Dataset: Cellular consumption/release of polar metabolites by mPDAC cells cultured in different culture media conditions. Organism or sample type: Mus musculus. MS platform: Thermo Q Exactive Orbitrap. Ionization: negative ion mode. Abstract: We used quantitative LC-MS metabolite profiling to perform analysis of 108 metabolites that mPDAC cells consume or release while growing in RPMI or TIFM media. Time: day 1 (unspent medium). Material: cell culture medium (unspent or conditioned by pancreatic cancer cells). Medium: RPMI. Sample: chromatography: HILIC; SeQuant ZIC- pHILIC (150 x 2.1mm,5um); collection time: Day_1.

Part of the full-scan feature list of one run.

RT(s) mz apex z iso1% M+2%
777 501.176 2.0e4 - - -
778 94.978 7.6e4 - - -
778 172.971 4.0e4 - - -
778 331.002 2.1e4 - - -
778 104.529 1.9e4 - - -
778 86.685 1.9e4 - - -
779 307.047 2.6e4 - - -
779 340.949 2.1e4 - - -
779 227.072 2.0e4 - - -
779 156.068 2.0e4 - - -
779 167.013 2.0e4 - - -
781 305.050 2.0e5 - - -
781 172.967 4.7e4 - - -
781 115.004 4.2e4 - - -
781 137.988 2.7e4 - - -
781 127.012 2.4e4 - - -
781 306.050 2.0e4 - - -
781 350.358 1.9e4 - - -
782 310.067 1.7e5 - - -
782 136.045 1.1e5 - - -
782 154.063 2.8e4 - - -
782 865.185 2.3e4 - - -
782 388.045 2.0e4 - - -
782 215.067 2.0e4 - - -
782 99.009 1.9e4 - - -
783 311.066 2.5e4 - - -
783 74.025 2.1e4 - - -
783 81.046 2.0e4 - - -
783 312.064 1.9e4 - - -
784 383.028 2.7e4 - - -
784 132.869 2.6e4 - - -
784 335.064 2.2e4 - - -
784 257.926 2.1e4 - - -
785 215.965 1.9e4 - - -
787 171.076 2.1e4 - - -
788 424.088 2.8e4 - - -
788 143.072 2.2e4 - - -
789 160.951 2.0e4 - - -
790 159.564 2.7e4 - - -
790 334.101 2.4e4 - - -
